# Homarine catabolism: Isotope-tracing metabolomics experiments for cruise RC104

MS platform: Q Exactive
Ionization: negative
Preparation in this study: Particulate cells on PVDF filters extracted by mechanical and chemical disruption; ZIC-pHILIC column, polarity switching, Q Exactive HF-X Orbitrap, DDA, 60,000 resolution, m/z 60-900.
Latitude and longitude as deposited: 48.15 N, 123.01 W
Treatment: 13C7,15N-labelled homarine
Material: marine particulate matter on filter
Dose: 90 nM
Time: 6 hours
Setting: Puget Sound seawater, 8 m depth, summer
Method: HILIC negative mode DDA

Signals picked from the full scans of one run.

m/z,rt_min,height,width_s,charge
193.815,9.79,4.2e4,6,-
228.877,9.79,4.1e4,14,-
215.781,9.79,4.0e4,19,-
162.840,9.79,3.9e4,24,-
185.927,9.79,3.5e4,24,-
121.028,9.79,2.8e4,53,-
210.783,9.79,2.5e4,17,-
118.003,9.79,2.0e4,37,-
117.091,9.79,1.4e4,15,-
157.051,9.81,6.5e4,6,-
61.017,9.81,6.1e4,9,-
90.008,9.81,3.5e4,14,-
172.062,9.81,3.0e4,10,-
202.073,9.81,2.7e4,15,-
173.046,9.81,2.5e4,9,-
164.046,9.81,2.1e4,10,-
89.013,9.81,1.8e4,20,-
190.073,9.81,1.6e4,14,-
266.734,9.81,1.5e4,10,-
166.927,9.81,1.4e4,14,-
183.930,9.83,8.6e4,27,-
182.810,9.83,2.5e4,20,-
160.953,9.83,1.4e4,12,-
156.056,9.83,1.4e4,13,-
343.880,9.83,1.3e4,7,-
247.806,9.83,1.2e4,15,-
211.279,9.85,4.0e4,13,-
208.789,9.85,3.1e4,17,-
260.740,9.85,1.4e4,11,-
228.904,9.85,1.3e4,17,-
201.858,9.87,1.1e5,17,-
253.093,9.87,5.0e4,20,-
61.036,9.87,4.8e4,11,-
252.739,9.87,3.1e4,14,-
216.780,9.87,2.7e4,15,-
226.907,9.87,1.5e4,7,-
199.860,9.89,8.1e4,20,-
205.900,9.89,4.8e4,35,-
203.855,9.89,4.1e4,16,-
186.924,9.89,3.8e4,22,-
207.898,9.89,3.4e4,20,-
154.874,9.91,4.7e4,24,-
141.066,9.91,2.4e4,24,-
234.827,9.91,1.6e4,10,-
126.902,9.94,3.3e4,15,-
222.784,9.94,2.5e4,21,-
248.973,9.94,1.6e4,11,-
218.788,9.96,1.0e5,21,-
220.786,9.96,7.0e4,20,-
216.791,9.96,5.9e4,20,-
289.069,9.96,4.0e4,20,-
212.018,9.96,3.1e4,19,-
206.791,9.96,2.8e4,21,-
136.862,9.98,1.0e5,105,-
156.872,9.98,3.2e4,24,-
98.973,9.98,2.8e4,13,-
164.838,10.00,6.8e4,10,-
116.892,10.00,3.2e4,11,-
211.279,10.00,3.2e4,15,-
171.830,10.00,3.1e4,34,-
258.982,10.00,2.0e4,13,-
170.881,10.00,1.4e4,21,-
146.096,10.00,1.3e4,7,-
65.013,10.01,8.1e4,9,-
140.871,10.01,3.6e4,34,-
76.958,10.01,1.6e4,39,-
215.032,10.04,5.4e4,20,-
159.067,10.04,4.5e4,9,-
217.029,10.04,2.9e4,18,-
69.008,10.04,2.6e4,6,-
268.762,10.04,2.2e4,22,-
260.980,10.04,2.0e4,14,-
173.828,10.04,1.9e4,8,-
119.024,10.04,1.6e4,11,-
84.019,10.04,1.4e4,10,-
89.013,10.04,1.4e4,8,-
146.035,10.04,1.4e4,8,-
173.046,10.04,1.4e4,7,-
107.037,10.04,1.3e4,7,-
178.833,10.06,6.7e4,22,-
171.831,10.06,4.9e4,32,-
98.023,10.06,4.3e4,33,-
180.066,10.06,3.8e4,21,-
228.806,10.06,1.9e4,29,-
227.809,10.06,1.8e4,9,-
155.865,10.06,1.6e4,20,-
270.759,10.06,1.4e4,16,-
115.039,10.06,1.3e4,31,-
222.814,10.08,4.2e4,22,-
61.115,10.10,7.9e4,6,-
114.919,10.10,6.2e4,15,-
224.811,10.10,5.7e4,26,-
169.834,10.10,2.5e4,18,-
189.880,10.10,2.1e4,25,-
96.953,10.10,2.1e4,27,-
118.889,10.10,1.6e4,28,-
93.017,10.10,1.2e4,12,-
208.934,10.12,5.2e4,30,-
116.892,10.12,3.2e4,16,-
132.065,10.14,3.2e4,16,-
138.859,10.14,2.1e4,37,-
153.868,10.14,1.8e4,32,-
311.912,10.14,1.6e4,17,-
138.874,10.16,8.6e4,35,-
226.809,10.16,4.9e4,23,-
114.894,10.16,4.2e4,21,-
195.935,10.16,1.3e4,17,-
136.876,10.18,9.4e4,37,-
314.905,10.18,2.6e4,23,-
71.013,10.18,1.6e4,20,-
129.091,10.18,1.3e4,19,-
212.939,10.20,9.7e4,13,-
312.908,10.20,5.0e4,22,-
212.947,10.20,3.4e4,23,-
258.921,10.20,2.6e4,29,-
210.931,10.20,2.2e4,39,-
248.924,10.20,1.9e4,16,-
180.859,10.20,1.8e4,22,-
145.051,10.22,1.1e5,8,-
131.035,10.22,1.1e5,5,-
89.023,10.22,9.2e4,56,-
107.043,10.22,8.6e4,7,-
61.017,10.22,7.4e4,10,-
122.035,10.22,7.2e4,15,-
330.919,10.22,4.7e4,15,-
96.976,10.22,3.6e4,23,-
121.039,10.22,3.1e4,19,-
146.071,10.22,3.1e4,15,-
149.046,10.22,2.5e4,22,-
198.078,10.22,2.1e4,23,-
156.056,10.22,2.1e4,9,-
187.062,10.22,1.8e4,15,-
232.924,10.22,1.8e4,12,-
118.003,10.22,1.3e4,17,-
135.055,10.22,1.3e4,10,-
164.838,10.24,7.8e4,7,-
157.051,10.24,6.4e4,8,-
163.062,10.24,6.4e4,14,-
93.008,10.24,4.0e4,9,-
175.062,10.24,3.3e4,31,-
154.993,10.24,3.1e4,12,-
118.000,10.24,3.0e4,14,-
144.056,10.24,2.9e4,18,-
116.024,10.24,2.6e4,15,-
164.046,10.24,1.7e4,10,-
270.899,10.24,1.6e4,8,-
61.004,10.24,1.5e4,8,-
187.883,10.24,1.3e4,11,-
156.990,10.24,1.3e4,10,-
214.936,10.26,6.5e4,13,-
212.055,10.26,5.6e4,5,-
216.934,10.26,2.1e4,17,-
61.002,10.26,1.3e4,10,-
121.051,10.28,6.2e4,5,-
98.973,10.28,5.5e4,18,-
177.077,10.28,2.5e4,17,-
211.279,10.28,2.2e4,26,-
254.938,10.28,1.6e4,21,-
96.055,10.28,1.6e4,12,-
196.064,10.28,1.5e4,9,-
173.828,10.28,1.3e4,14,-
246.057,10.30,6.2e4,64,-
186.850,10.30,2.3e4,25,-
332.916,10.30,1.8e4,21,-
116.003,10.32,4.6e4,12,-
252.941,10.32,3.9e4,28,-
61.984,10.32,1.6e4,9,-
187.097,10.32,1.4e4,37,-
140.045,10.32,1.3e4,10,-
190.844,10.34,1.6e4,24,-
234.930,10.34,1.4e4,11,-
61.005,10.34,1.3e4,11,-
198.954,10.36,5.7e4,73,-
124.050,10.36,5.7e4,6,-
157.051,10.36,5.5e4,5,-
65.997,10.36,3.6e4,30,-
125.034,10.36,3.5e4,21,-
113.034,10.36,2.1e4,15,-
123.019,10.36,1.8e4,15,-
96.921,10.38,6.7e4,25,-
66.008,10.38,2.5e4,7,-
163.027,10.38,2.3e4,16,-
156.997,10.38,2.0e4,24,-
100.003,10.38,1.4e4,31,-
220.974,10.38,1.4e4,17,-
111.926,10.40,1.1e5,29,-
116.003,10.40,5.9e4,7,-
87.007,10.40,3.4e4,92,-
168.033,10.40,1.5e4,8,-
104.024,10.40,1.5e4,11,-
61.004,10.40,1.5e4,17,-
222.971,10.40,1.3e4,7,-
159.076,10.43,2.6e4,23,-
96.986,10.43,1.9e4,27,-
61.115,10.45,8.3e4,20,-
171.019,10.45,1.4e4,16,-
98.973,10.47,7.2e4,11,-
89.968,10.47,7.0e4,10,-
196.064,10.47,2.3e4,9,-
119.024,10.47,1.4e4,7,-
131.035,10.49,6.2e4,15,-
61.017,10.51,8.4e4,6,-
61.026,10.53,1.6e4,29,-
101.023,10.53,1.5e4,36,-
132.921,10.53,1.3e4,19,-
187.883,10.53,1.3e4,11,-
116.003,10.55,5.5e4,9,-
185.949,10.55,2.3e4,31,-
95.984,10.55,1.8e4,23,-
196.064,10.57,1.8e4,32,-
328.168,10.57,1.7e4,30,-
286.880,10.59,2.7e4,45,-
253.093,10.59,2.5e4,16,-
183.951,10.59,2.2e4,41,-
130.050,10.59,2.2e4,60,-
110.916,10.59,1.9e4,21,-
138.030,10.59,1.7e4,18,-
123.019,10.59,1.4e4,9,-
169.006,10.59,1.2e4,16,-
125.945,10.62,7.2e4,23,-
195.975,10.62,5.9e4,28,-
144.969,10.62,5.0e4,27,-
108.901,10.62,5.0e4,55,-
110.898,10.62,3.6e4,56,-
248.979,10.62,1.8e4,24,-
173.828,10.62,1.7e4,13,-
197.972,10.64,2.9e4,24,-
135.894,10.64,1.2e4,9,-
96.921,10.66,8.1e4,28,-
108.919,10.66,4.7e4,24,-
193.978,10.66,4.3e4,23,-
145.049,10.66,3.3e4,28,-
127.942,10.66,2.5e4,36,-
91.965,10.66,2.4e4,24,-
148.863,10.68,6.8e4,34,-
123.948,10.68,5.8e4,34,-
462.989,10.68,2.1e4,18,-
184.007,10.70,5.4e4,68,-
106.921,10.70,5.1e4,22,-
181.071,10.70,4.1e4,17,-
96.953,10.70,3.0e4,9,-
249.055,10.70,1.9e4,59,-
132.953,10.70,1.9e4,19,-
96.986,10.70,1.4e4,11,-
129.018,10.70,1.2e4,20,-
128.998,10.72,2.7e4,71,-
208.902,10.72,1.5e4,20,-
460.992,10.72,1.3e4,18,-
116.003,10.74,7.7e4,31,-
61.017,10.74,5.3e4,8,-
96.959,10.74,2.3e4,10,-
98.973,10.76,8.4e4,11,-
61.115,10.76,7.3e4,10,-
96.722,10.76,2.2e4,11,-
150.887,10.76,1.3e4,17,-
250.048,10.79,5.2e4,64,-
123.692,10.79,1.4e4,71,-
149.045,10.79,1.3e4,18,-
113.923,10.81,1.0e5,35,-
171.019,10.81,1.3e4,11,-
118.000,10.83,5.4e4,45,-
61.984,10.83,4.0e4,59,-
105.018,10.83,3.2e4,60,-
98.948,10.83,1.4e4,16,-
164.038,10.83,1.3e4,33,-
130.956,10.85,3.6e4,50,-
162.076,10.85,1.8e4,8,-
228.069,10.85,1.4e4,56,-
98.973,10.87,9.5e4,6,-
110.035,10.87,3.6e4,21,-
215.993,10.87,2.4e4,107,-
96.953,10.87,2.1e4,8,-
157.051,10.87,2.0e4,8,-
288.877,10.89,1.6e4,46,-
169.007,10.89,1.3e4,7,-
63.991,10.91,6.0e4,58,-
110.933,10.91,4.1e4,11,-
131.034,10.91,3.4e4,56,-
119.034,10.91,2.2e4,19,-
112.984,10.92,6.6e4,75,-
161.902,10.92,4.2e4,40,-
62.984,10.95,3.4e4,16,-
130.924,10.95,2.1e4,70,-
159.066,10.95,1.8e4,52,-
157.061,10.97,5.3e4,13,-
171.831,10.97,2.6e4,22,-
96.986,10.97,2.3e4,23,-
98.973,10.99,1.1e5,8,-
246.109,10.99,6.0e4,31,-
210.899,10.99,1.3e4,11,-
61.115,11.01,1.1e5,7,-
130.897,11.01,4.0e4,31,-
212.054,11.01,3.6e4,10,-
116.034,11.01,3.6e4,32,-
128.882,11.01,2.8e4,49,-
96.722,11.01,2.7e4,15,-
97.216,11.01,2.5e4,35,-
211.279,11.01,2.3e4,18,-
96.959,11.01,2.1e4,16,-
130.502,11.01,1.6e4,11,-
128.514,11.01,1.6e4,15,-
150.887,11.01,1.5e4,21,-
129.270,11.01,1.4e4,10,-
116.916,11.03,2.5e4,58,-
212.874,11.03,2.3e4,26,-
286.106,11.03,2.0e4,10,-
131.035,11.05,5.8e4,17,-
93.008,11.05,4.2e4,5,-
136.880,11.05,3.9e4,42,-
110.933,11.05,3.2e4,5,-
130.879,11.05,3.2e4,46,-
147.067,11.05,3.0e4,26,-
98.959,11.05,2.8e4,45,-
162.066,11.05,2.2e4,15,-
330.919,11.05,1.7e4,25,-
256.236,11.05,1.5e4,14,-
161.045,11.05,1.4e4,28,-
245.043,11.07,8.2e4,32,-
118.040,11.07,5.1e4,10,-
61.036,11.07,4.2e4,6,-
124.050,11.07,3.5e4,15,-
159.067,11.07,3.3e4,6,-
102.018,11.07,2.4e4,59,-
148.890,11.07,2.2e4,64,-
123.019,11.07,1.5e4,12,-
136.050,11.09,7.6e4,19,-
65.013,11.09,6.7e4,14,-
134.035,11.09,6.4e4,11,-
148.051,11.09,6.3e4,10,-
150.066,11.09,4.4e4,15,-
171.067,11.09,4.2e4,10,-
186.078,11.09,3.1e4,18,-
96.008,11.09,2.4e4,28,-
149.045,11.09,2.4e4,18,-
165.077,11.09,2.2e4,29,-
138.030,11.09,2.2e4,14,-
177.077,11.09,2.1e4,8,-
210.059,11.09,1.9e4,7,-
173.082,11.09,1.4e4,8,-
98.973,11.11,1.1e5,13,-
157.010,11.11,6.9e4,23,-
84.008,11.11,6.9e4,74,-
61.017,11.11,3.8e4,18,-
137.035,11.11,2.8e4,28,-
162.077,11.11,1.6e4,12,-
195.935,11.11,1.6e4,17,-
248.973,11.11,1.5e4,10,-
174.828,11.11,1.5e4,19,-
135.920,11.11,1.4e4,10,-
130.860,11.11,1.4e4,61,-
168.916,11.13,1.1e5,45,-
201.000,11.13,3.1e4,21,-
273.120,11.13,2.7e4,16,-
97.973,11.13,2.5e4,46,-
115.920,11.13,2.3e4,47,-
160.061,11.13,1.6e4,33,-
166.074,11.13,1.6e4,35,-
128.034,11.15,3.9e4,50,-
137.944,11.15,3.3e4,36,-
171.914,11.15,2.5e4,32,-
277.093,11.15,1.6e4,27,-
148.863,11.17,8.5e4,34,-
122.035,11.17,7.0e4,20,-
167.078,11.17,6.8e4,32,-
110.933,11.17,4.3e4,12,-
171.831,11.17,3.7e4,26,-
90.008,11.17,3.0e4,20,-
186.850,11.17,2.1e4,29,-
288.877,11.17,1.5e4,15,-
123.651,11.17,1.2e4,12,-
61.990,11.19,3.7e4,57,-
61.017,11.22,4.6e4,11,-
139.941,11.22,1.4e4,9,-
72.992,11.22,1.2e4,16,-
135.029,11.24,5.2e4,50,-
71.013,11.24,3.0e4,46,-
96.953,11.25,5.2e4,11,-
242.786,11.25,2.1e4,26,-
214.859,11.27,7.2e4,32,-
216.856,11.27,3.5e4,22,-
172.910,11.27,3.1e4,39,-
282.770,11.27,2.7e4,11,-
240.789,11.27,2.6e4,21,-
62.984,11.27,2.6e4,22,-
170.913,11.29,8.5e4,40,-
93.959,11.29,8.2e4,48,-
212.861,11.29,6.2e4,32,-
204.848,11.29,5.9e4,23,-
188.847,11.29,4.4e4,11,-
118.050,11.29,3.6e4,29,-
187.883,11.29,3.3e4,20,-
284.768,11.29,2.5e4,14,-
96.722,11.29,2.4e4,6,-
258.921,11.29,2.2e4,15,-
213.862,11.29,1.7e4,21,-
61.014,11.29,1.5e4,33,-
214.903,11.29,1.4e4,10,-
206.845,11.31,1.1e5,22,1
61.115,11.31,9.2e4,13,-
190.876,11.31,6.4e4,17,1
